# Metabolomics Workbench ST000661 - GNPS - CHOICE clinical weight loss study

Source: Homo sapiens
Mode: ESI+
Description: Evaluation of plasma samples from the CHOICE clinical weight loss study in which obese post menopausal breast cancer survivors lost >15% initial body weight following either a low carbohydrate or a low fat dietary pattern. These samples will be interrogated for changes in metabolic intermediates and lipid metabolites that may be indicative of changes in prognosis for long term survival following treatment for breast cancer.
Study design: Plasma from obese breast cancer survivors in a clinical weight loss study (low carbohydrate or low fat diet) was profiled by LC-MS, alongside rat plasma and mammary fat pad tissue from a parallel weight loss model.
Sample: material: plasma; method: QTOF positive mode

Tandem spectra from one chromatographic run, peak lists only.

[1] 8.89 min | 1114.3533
[1114.346,100];[1037.272,35];[429.085,17];[371.102,15];[355.070,14];[445.112,9];[503.105,8];[281.050,6];[1037.315,4];[672.632,4];[341.018,4];[577.135,2];[355.096,2];[577.112,2];[577.535,2];[519.136,2];[147.067,2];[295.105,1];[221.086,1];[281.066,1];[415.047,1]

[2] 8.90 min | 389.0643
[195.037,100];[116.969,31];[371.055,18];[389.065,5];[134.979,5];[152.989,2];[329.007,2]

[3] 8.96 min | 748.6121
[748.612,100];[432.349,16];[688.576,3];[746.238,3];[184.077,2];[432.384,2];[369.347,2];[730.607,2];[450.340,1];[196.041,1];[640.566,1];[461.322,1]

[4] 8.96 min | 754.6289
[672.629,100];[754.634,86];[713.390,58];[664.408,19];[670.521,18];[165.096,8];[392.299,7];[308.297,6];[361.267,5];[713.352,5];[712.390,5];[184.072,4]

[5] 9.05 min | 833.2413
[833.239,100];[356.070,14];[355.068,13];[281.051,7];[184.073,4];[415.031,4];[282.050,4];[221.082,3];[341.024,3];[429.081,3];[222.082,2];[416.043,2];[504.101,2];[830.615,2];[430.092,2];[266.999,1];[147.067,1];[816.211,1];[649.560,1];[621.008,1];[356.095,1];[355.091,1]

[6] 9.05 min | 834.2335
[834.238,100];[355.070,13];[357.070,12];[281.050,6];[184.075,5];[356.067,4];[283.050,3];[341.023,3];[505.092,3];[221.085,3];[579.133,2];[393.032,2];[503.104,2];[373.091,1];[415.042,1];[431.087,1];[504.118,1];[282.049,1];[207.033,1];[639.187,1];[431.069,1];[429.080,1]

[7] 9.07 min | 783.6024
[184.073,100];[724.500,17];[185.077,13];[600.523,8]

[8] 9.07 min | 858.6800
[195.036,100];[184.074,47];[116.969,6];[646.653,4];[775.553,3];[853.720,3];[264.269,2];[798.477,2]

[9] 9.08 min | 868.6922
[674.639,100];[810.611,10];[217.020,7];[808.595,7];[184.074,5];[809.595,4];[551.504,3];[860.145,3];[184.091,3];[611.458,2];[686.630,2]

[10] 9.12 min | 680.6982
[680.690,100];[662.674,45];[369.353,22];[662.579,13];[414.275,12];[282.284,12];[551.329,11];[59.065,11];[663.453,11];[495.261,8];[413.268,7];[645.579,5];[264.273,4];[645.609,4];[367.339,3];[293.300,3];[407.351,3];[663.474,2]

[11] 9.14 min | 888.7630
[888.754,100];[853.728,47];[577.520,14];[871.728,9];[601.517,8];[591.500,7];[597.477,7];[590.481,5];[603.532,5];[589.479,5];[600.511,5];[571.474,3];[828.732,3];[575.499,3];[259.201,3];[870.705,3];[617.494,2];[615.481,2];[837.556,2];[531.440,2];[806.557,2];[830.559,2]

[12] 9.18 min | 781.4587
[781.454,100];[722.476,72];[587.060,50];[184.074,43];[743.463,40];[598.498,20];[721.481,17];[746.638,14];[597.476,10];[411.045,10];[598.477,8];[745.453,8];[185.077,7];[389.416,7];[745.628,6];[696.596,6];[146.980,3];[587.095,3];[550.494,3]

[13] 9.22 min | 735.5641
[735.572,100];[184.074,11];[369.352,10];[717.616,8];[688.568,6];[356.984,3];[705.466,3];[195.036,2];[368.346,2];[365.199,2];[185.077,2];[357.984,2];[183.899,2];[259.238,1];[370.344,1];[161.134,1];[303.230,1];[165.088,1]

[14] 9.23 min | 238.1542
[116.968,100];[196.039,85];[117.972,47];[195.037,35];[88.940,14];[134.979,9];[152.989,6];[114.952,6];[154.064,6];[84.084,5];[114.965,1];[92.933,1]

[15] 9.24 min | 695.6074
[580.539,100];[327.257,3];[309.242,3];[165.086,2];[408.259,2];[327.243,2];[253.253,2];[254.247,1]

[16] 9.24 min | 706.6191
[369.351,100];[671.583,66];[706.618,57];[367.335,32];[688.608,22];[689.648,16];[629.528,13];[377.250,6];[229.195,6];[436.247,5];[149.133,4];[133.104,4];[189.167,3];[184.078,3];[165.166,3];[163.148,3];[215.174,2];[689.582,2];[293.203,1];[217.189,1]

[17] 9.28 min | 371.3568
[195.037,100];[116.969,52];[371.358,38];[329.008,37];[310.996,15];[268.953,13];[353.045,5];[134.980,5];[161.028,4];[232.982,3];[147.117,3];[184.854,3];[293.005,3];[159.018,3];[295.001,3];[355.079,2];[117.978,2];[176.150,2];[129.055,2];[161.132,2];[148.122,2];[289.285,2]

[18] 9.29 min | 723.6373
[723.637,100];[59.063,12];[663.448,6];[688.653,2];[551.323,1];[688.623,1];[663.471,1]

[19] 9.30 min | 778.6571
[743.621,100];[778.657,79];[473.329,32];[221.050,31];[761.625,20];[461.292,14];[237.043,9];[713.575,8];[725.607,7];[760.643,5];[731.580,4];[725.642,4];[209.012,3];[431.278,2];[744.547,2];[741.249,2];[184.070,2];[489.326,2];[193.024,2];[549.497,2];[491.320,2];[473.363,2]

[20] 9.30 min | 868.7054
[868.708,100];[810.593,8];[647.496,4];[835.538,4];[648.519,3];[724.500,3];[646.629,2];[184.071,2];[865.954,2];[783.620,2];[808.560,1];[670.488,1];[581.567,1];[580.527,1]

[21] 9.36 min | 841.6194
[841.630,100];[547.467,20];[764.497,17];[184.072,16];[794.549,14];[823.547,11];[776.562,10];[764.530,7];[839.017,5];[597.475,4];[823.569,4];[800.439,3];[782.554,3];[643.478,3];[613.488,3];[782.516,3];[694.413,3];[753.488,2];[721.473,2];[658.506,2];[647.580,2];[530.177,2]

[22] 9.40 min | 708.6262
[708.627,100];[369.350,43];[685.557,11];[295.222,10];[663.564,6];[593.503,4];[135.118,3];[685.535,3];[685.567,3];[287.279,3];[277.215,2];[369.409,2];[161.130,2];[59.067,2];[243.209,2];[667.244,1];[277.228,1];[243.230,1];[147.115,1]

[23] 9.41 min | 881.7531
[881.750,100];[687.558,12];[863.759,4];[195.037,3];[686.552,3];[599.507,2];[605.543,2];[625.515,2];[597.487,1];[761.504,1];[185.067,1];[685.551,1];[791.546,1];[217.016,1];[791.565,1];[184.075,1];[259.202,1];[577.514,1];[522.254,1];[287.240,1];[773.515,1];[687.608,1]

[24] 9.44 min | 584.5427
[584.542,100];[165.091,68];[156.176,24];[429.367,9];[429.387,4];[371.219,3];[156.191,3]

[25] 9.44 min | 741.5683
[741.576,100];[102.092,3];[706.573,3]

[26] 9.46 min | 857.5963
[857.604,100];[195.036,97];[762.499,11];[762.517,9];[663.568,9];[774.540,7];[792.548,7];[116.968,7];[798.516,6];[601.525,6];[792.584,5];[184.076,4];[797.477,4];[217.014,3];[822.605,2];[509.398,2];[672.969,2];[237.083,2];[549.483,1];[541.475,1];[674.505,1];[663.598,1]

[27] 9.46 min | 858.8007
[549.487,100];[547.470,83];[841.690,34];[575.502,19];[195.036,5];[587.468,4];[184.073,3];[823.679,3];[585.451,3];[573.492,3];[599.500,3];[545.454,2];[311.264,2];[339.289,2];[571.463,2];[313.270,2];[613.486,2];[602.523,2];[773.630,1];[775.535,1];[603.535,1];[793.541,1]

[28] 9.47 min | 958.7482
[958.747,100];[647.505,26];[649.518,26];[941.725,11];[613.482,5];[623.504,4];[637.485,2];[923.702,2];[764.610,2];[671.501,2];[659.470,2];[184.074,2];[549.492,1];[339.288,1];[898.547,1];[579.532,1];[599.496,1];[547.477,1];[337.273,1];[651.526,1];[645.485,1];[611.469,1]

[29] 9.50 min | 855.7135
[855.713,100];[661.552,7];[184.075,4];[575.523,2];[599.530,2];[838.668,2];[838.716,2];[59.064,2];[852.841,2];[561.558,1];[601.534,1];[59.073,1];[795.401,1];[795.499,1];[217.019,1];[598.518,1];[852.988,1];[293.209,1];[796.648,1];[795.446,1];[795.609,1];[770.638,1]

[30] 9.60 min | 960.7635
[960.763,100];[649.515,46];[625.516,12];[943.733,11];[647.498,10];[651.537,3];[623.499,2];[613.478,2];[615.498,2];[925.780,2];[339.289,2];[957.729,1];[661.482,1];[639.494,1];[766.576,1];[663.501,1];[900.752,1];[940.742,1];[337.273,1];[925.719,1];[828.635,1];[277.215,1]

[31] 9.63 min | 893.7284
[893.737,100];[598.490,14];[876.714,10];[596.475,9];[597.487,8];[595.475,3];[601.516,3];[599.502,3];[699.488,2];[858.710,1];[575.501,1];[828.651,1];[875.697,1];[600.507,1];[261.222,1];[858.739,1];[337.277,1];[339.291,1];[243.210,1];[263.239,1];[572.468,1];[619.514,1]

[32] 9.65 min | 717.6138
[717.619,100];[369.353,29];[369.391,4];[367.339,4];[184.073,4];[357.986,3];[243.201,3];[135.115,2];[189.167,2];[203.178,2];[161.136,1];[622.292,1];[219.214,1];[179.137,1];[147.117,1];[184.088,1];[179.147,1];[173.134,1];[151.147,1]

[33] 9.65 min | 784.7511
[784.754,100];[184.074,35];[264.269,16];[502.498,15];[262.255,5];[185.077,3];[546.516,2];[236.236,2]

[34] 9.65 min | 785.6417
[184.073,100];[503.499,16];[264.268,11];[185.077,11];[743.629,10];[505.519,9];[783.109,8];[265.274,8];[501.479,7];[502.502,7];[743.605,6]

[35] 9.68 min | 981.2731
[981.279,100];[921.686,22];[921.721,17];[504.103,11];[503.110,10];[356.068,6];[429.093,5];[921.659,5];[341.042,5];[281.049,4];[222.092,3];[281.069,1];[221.085,1];[416.036,1]

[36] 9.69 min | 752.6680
[752.668,100];[537.485,20];[734.753,20];[493.429,18];[577.513,13];[507.431,12];[481.429,11];[509.461,9];[551.501,8];[495.442,6];[479.424,6];[361.266,5];[549.477,5];[495.470,5];[467.399,5];[453.402,3];[479.403,2];[229.184,2];[549.491,2];[535.455,2];[521.453,2];[507.461,2]

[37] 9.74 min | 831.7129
[831.713,100];[534.461,10];[537.493,7];[600.504,6];[533.458,6];[576.511,6];[814.709,5];[560.469,4];[599.501,4];[588.506,4];[574.487,4];[825.693,4];[813.787,4];[534.499,3];[648.504,3];[575.501,3];[551.481,3];[59.066,3];[547.494,3];[572.483,2];[551.562,2];[559.477,2]

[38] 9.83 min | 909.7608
[909.756,100];[873.693,15];[59.065,6];[906.917,2];[892.730,2];[595.467,2];[824.677,1];[602.528,1];[575.504,1];[598.498,1];[613.517,1];[824.706,1];[547.467,1];[906.789,1];[849.609,1];[671.511,1];[824.691,1]

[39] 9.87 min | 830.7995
[575.502,100];[573.484,58];[601.517,46];[535.471,23];[533.456,22];[559.470,22];[521.454,19];[547.469,16];[531.438,16];[571.470,13];[813.694,12];[545.454,10];[519.439,8];[548.536,8];[587.498,6];[812.773,6];[557.458,5];[561.485,5];[550.553,5];[311.258,4];[337.274,4];[568.565,4]

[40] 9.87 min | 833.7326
[833.726,100];[59.066,5];[576.498,4];[535.466,4];[575.503,4];[577.513,3];[533.454,3];[578.508,3];[536.477,3];[774.515,2];[550.542,2];[757.574,2];[578.540,2];[545.463,2];[561.483,2];[798.687,2];[601.519,2];[815.668,1];[604.548,1];[588.497,1];[573.495,1];[559.473,1]

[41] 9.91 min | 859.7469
[859.741,100];[573.482,38];[547.470,27];[599.506,9];[59.064,7];[601.513,6];[545.459,5];[842.725,4];[602.520,3];[575.500,3];[263.235,2];[561.475,2];[560.471,2];[824.709,2];[600.503,2];[841.720,2];[827.699,2];[571.705,2];[604.536,2];[825.702,2];[603.528,1];[337.277,1]

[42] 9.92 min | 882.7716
[585.486,100];[865.721,83];[587.502,82];[597.486,74];[599.501,29];[601.519,26];[847.727,12];[197.081,8];[583.464,7];[627.526,6];[337.273,6];[536.473,6];[261.222,6];[879.942,6];[611.495,5];[797.656,5];[561.484,4];[263.238,4];[198.086,4];[325.274,4];[573.487,4];[824.684,4]

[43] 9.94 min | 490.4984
[490.495,100];[252.269,80];[56.053,3];[342.015,1]

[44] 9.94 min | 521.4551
[521.457,100];[264.264,12];[197.085,11];[283.042,9];[281.060,8];[505.111,7];[195.042,7];[265.276,5];[282.283,3];[283.287,2];[121.105,2];[67.065,2];[175.141,2];[503.507,1];[341.298,1];[253.273,1];[191.180,1];[95.087,1]

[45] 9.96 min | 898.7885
[604.536,100];[603.531,53];[616.499,8];[602.523,8];[885.675,8];[881.734,5];[578.508,5];[601.511,4];[551.501,4];[880.744,3];[577.508,3];[615.494,3];[339.289,2];[277.216,2];[600.511,2];[579.513,2];[598.491,2];[576.494,2];[265.250,2];[467.371,2];[895.889,2];[340.292,2]

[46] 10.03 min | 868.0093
[580.538,100];[853.726,84];[579.533,59];[597.486,31];[578.521,24];[575.499,23];[262.257,18];[263.265,16];[523.444,14];[550.483,12];[835.721,12];[587.590,12];[599.505,10];[313.270,10];[552.489,9];[594.490,8];[850.718,8];[523.456,8];[597.509,8];[673.970,7];[161.139,7];[611.511,7]

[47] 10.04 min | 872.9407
[575.495,100];[855.733,95];[577.508,79];[599.494,76];[576.505,74];[574.490,69];[598.490,57];[601.509,38];[573.483,38];[600.506,27];[597.486,16];[837.723,14];[572.474,14];[603.522,8];[869.993,7];[261.221,7];[262.225,6];[602.520,6];[263.235,4];[571.468,4];[338.277,3];[337.273,3]

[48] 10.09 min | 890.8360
[603.534,100];[577.518,59];[575.503,32];[873.752,6];[591.499,6];[617.513,3];[872.845,3];[608.594,3];[601.520,2];[626.605,2];[264.268,1];[879.743,1];[265.255,1];[262.255,1]

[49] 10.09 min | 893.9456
[605.541,100];[579.527,77];[606.546,72];[578.517,65];[577.516,64];[603.532,59];[580.526,57];[604.541,52];[858.708,44];[890.731,33];[890.709,23];[828.657,17];[576.502,14];[575.502,14];[610.479,14];[825.674,14];[876.766,12];[827.664,11];[828.679,11];[264.264,8];[619.617,8];[601.514,8]

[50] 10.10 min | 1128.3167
[1128.315,100];[903.732,16];[429.090,11];[355.070,9];[1111.294,4];[503.109,4];[281.050,4];[221.084,3];[429.117,2];[415.037,2];[651.144,2];[1126.523,2];[295.118,1];[575.517,1];[369.120,1];[281.073,1];[903.793,1];[1095.242,1];[647.506,1];[295.101,1];[207.032,1];[341.020,1]

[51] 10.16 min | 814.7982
[814.799,100];[184.074,16];[558.561,15];[236.238,14];[264.272,5];[621.040,4];[185.075,3];[534.560,3];[673.582,3];[532.536,3];[812.260,2];[673.558,2];[812.223,2];[603.031,1];[586.601,1];[324.913,1];[621.063,1];[530.518,1];[125.002,1];[586.588,1];[558.538,1];[532.553,1]

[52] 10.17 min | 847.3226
[549.487,100];[573.487,92];[575.503,83];[547.471,33];[601.517,24];[829.725,15];[550.491,8];[574.491,8];[576.507,8];[577.521,4];[548.477,4];[551.502,3];[602.525,3];[263.239,3];[830.731,3];[603.536,3];[313.275,2];[237.222,2];[547.751,2];[811.715,2];[311.259,1];[239.236,1]

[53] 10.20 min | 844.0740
[586.593,100];[840.700,90];[264.263,67];[263.256,50];[165.094,40]

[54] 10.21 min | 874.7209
[576.506,100];[577.509,96];[601.510,79];[600.507,66];[857.749,62];[575.499,58];[599.502,23];[574.491,23];[603.524,20];[602.521,18];[578.520,10];[579.523,10];[573.487,10];[839.736,8];[263.237,5];[856.746,5];[871.998,5];[264.241,3];[337.274,2];[313.274,2];[261.221,2];[314.278,2]

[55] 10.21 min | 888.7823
[888.773,100];[577.508,83];[576.505,72];[601.509,63];[600.507,50];[575.496,38];[603.524,16];[599.503,15];[602.521,14];[574.482,14];[857.743,12];[578.521,12];[579.522,8];[871.750,6];[874.783,6];[839.736,5];[263.235,4];[573.484,4];[320.269,4];[314.276,3];[605.600,3];[264.240,3]

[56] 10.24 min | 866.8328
[866.827,100];[586.591,16];[264.268,15];[262.252,3];[577.519,3];[579.531,3];[236.238,2];[584.572,2];[612.607,2];[364.356,1];[599.505,1];[855.728,1];[250.252,1];[551.490,1];[550.490,1];[593.526,1];[551.510,1];[624.507,1];[863.970,1];[584.735,1]

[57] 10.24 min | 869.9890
[866.721,100];[264.271,69];[265.269,40];[586.591,31];[589.594,30];[599.501,29];[588.596,29];[607.599,28];[578.520,24];[236.234,22];[580.534,19];[587.588,17];[577.516,14];[804.492,12];[599.517,10];[589.576,10];[587.468,10];[584.573,10];[573.481,10];[563.499,10];[266.277,7];[265.253,7]

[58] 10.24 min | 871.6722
[575.501,100];[599.500,96];[855.730,43];[573.480,42];[577.513,38];[855.777,29];[604.548,28];[195.036,20];[572.490,16];[603.529,11];[550.494,10];[855.756,10];[578.520,9];[574.500,9];[854.742,8];[601.497,7];[601.515,7];[598.499,7];[580.332,6];[233.190,6];[854.702,5];[313.281,5]

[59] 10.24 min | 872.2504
[575.503,100];[599.503,84];[855.742,62];[573.486,48];[577.516,46];[601.514,23];[837.724,9];[869.995,7];[261.222,7];[313.273,5];[339.290,4];[574.497,4];[603.529,3];[263.236,3];[856.774,3];[337.274,2];[525.474,2];[543.470,2];[837.778,2];[575.368,2];[577.169,2];[597.593,2]

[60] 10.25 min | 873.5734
[576.505,100];[600.506,85];[575.503,82];[599.503,64];[856.744,51];[578.521,41];[577.519,37];[574.490,37];[573.487,34];[602.519,21];[601.516,16];[855.741,16];[838.734,7];[871.008,6];[261.222,6];[263.238,4];[313.273,4];[339.291,3];[604.535,3];[603.535,2];[262.225,2];[243.211,2]

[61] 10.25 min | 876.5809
[576.504,100];[577.509,99];[578.515,87];[859.758,62];[602.512,58];[600.509,57];[601.507,51];[575.502,50];[579.519,45];[574.489,31];[603.528,27];[580.523,24];[581.531,20];[858.760,14];[599.514,14];[604.533,12];[579.538,12];[263.237,11];[856.742,11];[573.494,9];[603.504,8];[858.727,8]

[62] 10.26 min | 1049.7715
[927.738,100];[195.036,45];[671.502,8];[577.523,5];[599.492,4];[645.493,4];[116.970,4];[645.471,3];[623.527,2];[649.509,2];[575.508,2];[351.233,2];[905.823,1];[623.495,1];[671.531,1];[184.073,1];[351.244,1];[924.790,1];[903.716,1]

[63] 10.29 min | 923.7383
[578.521,100];[577.518,74];[650.521,41];[624.505,33];[906.761,30];[649.517,18];[623.502,17];[311.237,9];[576.504,8];[920.849,6];[312.241,5];[293.227,5];[575.501,5];[313.274,5];[339.289,3];[294.229,3];[602.521,2];[265.253,2];[888.748,2];[626.519,2];[314.277,2];[340.293,2]
